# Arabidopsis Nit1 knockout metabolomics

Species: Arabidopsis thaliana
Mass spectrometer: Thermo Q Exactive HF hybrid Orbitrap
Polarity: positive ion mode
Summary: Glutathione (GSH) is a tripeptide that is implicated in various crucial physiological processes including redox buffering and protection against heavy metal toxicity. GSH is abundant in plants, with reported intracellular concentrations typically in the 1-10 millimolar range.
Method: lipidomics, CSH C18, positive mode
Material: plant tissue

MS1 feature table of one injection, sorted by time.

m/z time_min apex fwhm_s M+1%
190.885 4.32 5.8e5 3 -
185.632 4.32 5.1e5 3 -
143.620 4.33 7.6e5 3 -
186.373 4.33 5.5e5 3 -
789.537 4.34 6.3e5 2 -
556.458 4.35 2.4e6 4 40
918.615 4.35 1.9e6 3 50
143.873 4.35 1.2e6 3 -
447.347 4.35 1.1e6 2 -
213.136 4.35 1.0e6 2 -
857.516 4.35 9.0e5 5 -
143.877 4.35 9.0e5 2 -
569.436 4.35 8.2e5 2 -
416.389 4.35 8.0e5 2 -
213.143 4.35 6.8e5 2 -
201.639 4.35 6.0e5 2 -
208.880 4.35 5.1e5 1 -
184.624 4.37 5.1e6 3 12
184.629 4.37 3.3e6 3 -
597.488 4.37 2.8e6 3 35
184.874 4.37 2.2e6 3 -
184.880 4.37 1.5e6 3 -
738.871 4.37 5.6e5 2 -
816.517 4.38 5.3e6 2 60
752.523 4.38 4.9e6 3 52
774.565 4.38 1.9e6 3 46
462.147 4.38 8.2e5 3 -
245.658 4.38 6.1e5 2 -
192.135 4.38 5.5e5 3 -
538.219 4.38 5.3e5 2 -
716.569 4.38 4.6e6 2 51
820.556 4.38 6.4e5 2 38
702.552 4.38 6.0e5 3 72
760.487 4.39 2.1e6 2 54
341.306 4.39 2.0e6 2 17
944.632 4.39 1.9e6 3 53
549.488 4.39 1.5e6 2 27
925.532 4.39 1.1e6 3 50
427.379 4.39 6.8e5 2 -
862.571 4.39 6.7e5 3 -
159.011 4.39 5.3e5 11 -
745.547 4.39 4.9e5 2 -
930.617 4.39 1.8e6 3 56
182.631 4.39 7.5e5 4 -
411.786 4.40 2.4e6 3 43
949.587 4.40 7.5e5 4 67
935.572 4.41 2.1e6 3 46
206.090 4.41 7.2e5 11 -
163.133 4.42 1.7e6 16 -
187.058 4.42 5.2e5 9 -
785.518 4.42 2.1e6 3 -
905.580 4.42 2.0e6 3 43
911.572 4.42 1.6e6 3 49
156.113 4.42 9.0e5 12 -
878.576 4.43 1.9e6 5 45
601.520 4.43 1.9e6 5 43
782.497 4.43 1.9e6 3 47
771.503 4.43 9.4e5 8 52
906.618 4.43 8.1e5 3 74
233.112 4.43 5.9e5 3 -
883.530 4.43 5.5e5 3 47
716.230 4.43 5.4e5 3 -
717.231 4.43 5.2e5 2 56
236.168 4.44 1.4e6 12 12
671.466 4.44 6.9e5 6 33
350.255 4.44 5.2e5 12 -
197.173 4.44 2.9e6 18 -
770.580 4.44 1.8e6 3 45
301.141 4.44 1.2e6 5 17
693.448 4.44 6.5e5 4 41
719.463 4.44 6.4e5 4 41
478.390 4.44 6.4e5 6 30
200.074 4.44 5.9e5 12 -
759.502 4.44 5.6e5 3 -
563.468 4.45 1.1e6 3 48
366.264 4.45 9.2e5 11 -
242.121 4.45 5.1e5 12 -
324.217 4.46 3.9e6 9 18
214.102 4.46 1.1e6 3 -
219.048 4.46 7.0e5 11 -
762.554 4.46 4.2e6 3 53
214.080 4.46 1.1e6 6 -
436.342 4.46 9.9e5 7 -
300.145 4.46 9.2e5 10 -
767.508 4.46 8.1e5 2 40
187.062 4.46 8.0e5 12 -
690.499 4.46 6.7e5 4 -
916.607 4.46 5.9e5 3 50
790.585 4.46 5.5e5 2 -
258.098 4.46 5.1e5 8 -
750.530 4.47 1.4e6 3 52
561.488 4.47 1.4e6 3 50
531.409 4.47 7.9e5 3 54
697.481 4.47 5.3e5 5 -
191.070 4.47 5.1e5 5 -
395.331 4.48 7.2e5 3 33
131.163 4.49 1.3e6 13 -
630.510 4.49 8.0e5 3 45
769.500 4.49 5.3e6 4 46
872.602 4.49 5.0e6 3 50
